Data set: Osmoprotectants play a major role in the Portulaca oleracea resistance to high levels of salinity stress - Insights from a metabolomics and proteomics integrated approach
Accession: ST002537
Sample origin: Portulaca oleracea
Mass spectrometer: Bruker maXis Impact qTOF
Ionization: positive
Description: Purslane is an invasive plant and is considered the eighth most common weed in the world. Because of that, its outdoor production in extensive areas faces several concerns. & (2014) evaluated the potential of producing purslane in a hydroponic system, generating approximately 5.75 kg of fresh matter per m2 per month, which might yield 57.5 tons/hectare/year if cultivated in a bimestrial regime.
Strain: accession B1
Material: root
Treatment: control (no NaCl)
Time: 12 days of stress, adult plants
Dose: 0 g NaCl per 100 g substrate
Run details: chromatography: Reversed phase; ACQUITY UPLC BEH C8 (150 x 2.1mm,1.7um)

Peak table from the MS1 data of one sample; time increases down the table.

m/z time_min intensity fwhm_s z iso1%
1013.2 12.35 9.0e2 10 - -
623.0 12.35 8.5e2 3 - -
362.9 12.35 1.1e3 7 - -
294.9 12.36 2.4e3 5 - -
681.2 12.37 8.4e2 6 - -
339.3 12.37 8.4e2 10 - -
327.2 12.38 1.5e3 3 - -
306.9 12.38 9.9e2 45 - -
1129.3 12.38 9.7e2 6 - -
780.6 12.39 9.8e2 29 - -
984.2 12.39 8.4e2 8 - -
362.9 12.40 1.3e3 10 - -
739.5 12.40 1.1e3 8 - -
897.1 12.40 1.0e3 14 - -
505.9 12.41 1.3e3 59 - -
378.9 12.41 8.2e2 18 - -
523.9 12.42 9.2e2 11 - -
367.1 12.43 1.0e3 21 - -
778.2 12.44 9.3e2 13 - -
388.2 12.44 8.2e2 19 - -
875.0 12.45 1.1e3 39 - -
681.5 12.45 1.1e3 60 - -
473.8 12.45 1.0e3 15 - -
433.3 12.45 8.4e2 24 - -
890.7 12.46 1.2e3 19 - -
470.3 12.46 1.0e3 5 - -
294.9 12.47 2.5e3 4 - -
662.1 12.49 1.1e3 5 - -
307.2 12.50 2.0e3 3 - -
301.1 12.50 1.3e3 4 - -
954.7 12.50 8.5e2 9 - -
891.7 12.50 8.4e2 7 - -
285.0 12.50 1.2e3 4 - -
758.9 12.50 9.9e2 16 - -
836.6 12.50 8.2e2 4 - -
911.6 12.51 1.1e3 11 - -
297.2 12.51 9.4e2 6 - -
719.7 12.51 8.6e2 13 - -
424.9 12.52 1.1e3 76 - -
438.4 12.52 1.1e3 8 - -
362.9 12.53 1.2e3 5 - -
482.4 12.53 1.0e3 24 - -
327.2 12.54 1.4e3 4 - -
720.2 12.54 1.0e3 21 - -
457.3 12.55 2.4e3 13 - -
301.1 12.55 1.4e3 3 - -
307.2 12.55 2.3e3 3 - -
838.6 12.56 8.4e2 18 - -
816.9 12.57 1.1e3 70 - -
430.9 12.57 9.7e2 9 - -
720.5 12.57 8.8e2 3 - -
1013.2 12.57 8.8e2 10 - -
664.5 12.58 9.4e2 4 - -
301.1 12.59 1.3e3 4 - -
780.6 12.60 1.1e3 11 - -
306.9 12.60 8.2e2 14 - -
913.7 12.60 9.4e2 17 - -
839.1 12.61 9.4e2 19 - -
865.7 12.61 8.4e2 9 - -
549.4 12.61 8.3e2 8 - -
777.9 12.62 9.3e2 4 - -
882.7 12.62 9.3e2 12 - -
810.1 12.62 8.3e2 3 - -
894.3 12.63 9.2e2 4 - -
926.2 12.63 8.3e2 22 - -
285.0 12.64 1.7e3 45 - -
362.9 12.64 1.4e3 7 - -
778.2 12.65 9.4e2 11 - -
739.2 12.65 8.2e2 6 - -
925.7 12.65 9.8e2 7 - -
883.7 12.65 8.9e2 15 - -
955.7 12.66 8.6e2 7 - -
307.2 12.67 2.1e3 2 - -
327.2 12.67 1.8e3 2 - -
377.3 12.67 8.3e2 3 - -
438.4 12.68 9.6e2 9 - -
664.5 12.68 8.8e2 5 - -
797.6 12.69 1.2e3 5 - -
700.5 12.69 8.6e2 7 - -
867.6 12.70 9.0e2 4 - -
954.7 12.70 8.7e2 17 - -
809.6 12.72 1.4e3 5 - -
882.7 12.72 1.3e3 10 - -
324.1 12.72 1.2e3 88 - -
301.1 12.72 1.1e3 4 - -
468.4 12.72 9.7e2 14 - -
904.7 12.73 1.2e3 15 - -
344.2 12.73 1.1e3 45 - -
362.9 12.74 9.2e2 4 - -
327.2 12.75 1.4e3 8 - -
903.7 12.75 1.2e3 15 - -
367.1 12.76 9.6e2 6 - -
887.7 12.76 9.2e2 13 - -
301.1 12.77 1.5e3 2 - -
307.2 12.78 2.0e3 5 - -
719.8 12.78 1.1e3 11 - -
780.6 12.78 1.0e3 19 - -
739.2 12.79 9.3e2 4 - -
810.1 12.79 8.7e2 10 - -
661.8 12.80 9.0e2 10 - -
362.9 12.80 1.0e3 3 - -
430.9 12.80 9.5e2 5 - -
955.2 12.80 9.4e2 22 - -
307.2 12.83 2.1e3 2 - -
301.1 12.83 1.1e3 5 - -
836.6 12.84 9.3e2 3 - -
897.1 12.85 8.4e2 11 - -
295.1 12.85 2.5e3 4 - -
307.2 12.85 2.1e3 3 - -
327.2 12.87 1.6e3 12 - -
720.2 12.87 9.2e2 14 - -
417.3 12.88 8.4e2 2 - -
739.9 12.88 8.3e2 3 - -
739.5 12.89 9.2e2 24 - -
701.6 12.89 8.2e2 4 - -
523.9 12.90 8.7e2 29 - -
362.9 12.90 1.3e3 6 - -
301.1 12.90 1.2e3 3 - -
406.3 12.95 9.8e2 8 - -
809.6 12.95 8.6e2 11 - -
526.4 12.96 8.4e2 8 - -
397.3 12.97 9.4e2 9 - -
913.7 12.97 8.3e2 10 - -
835.9 13.00 9.6e2 5 - -
700.8 13.00 9.2e2 22 - -
430.9 13.00 8.3e2 3 - -
768.6 13.00 8.5e2 5 - -
289.2 13.01 2.5e3 143 - -
362.9 13.01 1.6e3 21 - -
777.9 13.01 9.0e2 12 - -
301.1 13.02 1.2e3 17 - -
1071.3 13.02 8.8e2 11 - -
383.4 13.02 8.3e2 10 - -
307.2 13.03 1.9e3 3 - -
789.6 13.03 1.1e3 16 - -
778.2 13.03 1.1e3 31 - -
855.6 13.04 8.8e2 8 - -
809.6 13.05 9.2e2 24 - -
295.0 13.06 2.5e3 5 - -
327.2 13.08 1.3e3 5 - -
388.2 13.08 1.2e3 9 - -
642.5 13.08 8.6e2 3 - -
894.3 13.09 8.8e2 5 - -
315.2 13.09 8.5e2 6 - -
838.6 13.09 1.1e3 51 - -
359.3 13.09 9.1e2 5 - -
862.6 13.10 1.2e3 18 - -
507.5 13.10 1.0e3 13 - -
307.2 13.11 2.3e3 5 - -
549.4 13.14 1.2e3 26 - -
327.2 13.14 1.5e3 8 - -
293.2 13.14 1.2e3 19 - -
693.5 13.14 9.2e2 10 - -
836.3 13.14 8.8e2 17 - -
841.7 13.15 1.3e3 17 - -
839.1 13.15 9.8e2 24 - -
430.9 13.15 8.9e2 11 - -
378.9 13.16 9.4e2 37 - -
339.3 13.17 1.1e3 44 - -
984.2 13.17 9.0e2 6 - -
840.7 13.18 2.0e3 15 - -
409.4 13.18 8.6e2 10 - -
861.6 13.19 1.7e3 14 - -
482.4 13.19 1.2e3 23 - -
293.2 13.19 1.1e3 2 - -
845.7 13.19 9.8e2 14 - -
758.5 13.20 1.0e3 24 - -
369.3 13.20 9.0e2 6 - -
294.9 13.21 2.4e3 8 - -
868.1 13.21 9.8e2 52 - -
513.8 13.23 9.6e2 7 - -
797.6 13.23 9.4e2 27 - -
810.1 13.23 9.4e2 16 - -
751.5 13.23 9.2e2 57 - -
954.7 13.24 1.1e3 25 - -
739.9 13.24 9.6e2 16 - -
720.2 13.24 9.3e2 17 - -
368.4 13.24 8.8e2 4 - -
327.2 13.25 1.3e3 4 - -
383.4 13.25 1.2e3 40 - -
952.7 13.25 9.7e2 5 - -
461.4 13.26 1.3e3 156 - -
871.7 13.27 1.3e3 22 - -
486.3 13.27 9.8e2 10 - -
1012.7 13.27 9.6e2 21 - -
550.6 13.27 8.5e2 9 - -
888.6 13.28 1.5e3 16 - -
955.2 13.28 8.9e2 33 - -
1129.3 13.29 1.0e3 14 - -
719.8 13.29 8.4e2 21 - -
301.1 13.30 1.5e3 14 - -
836.3 13.30 1.1e3 16 - -
856.0 13.30 9.1e2 8 - -
810.1 13.30 8.4e2 3 - -
307.2 13.31 2.4e3 6 - -
797.6 13.31 9.1e2 3 - -
887.6 13.32 2.5e3 16 - -
513.8 13.32 1.3e3 11 - -
327.2 13.32 1.2e3 3 - -
301.1 13.33 1.3e3 5 - -
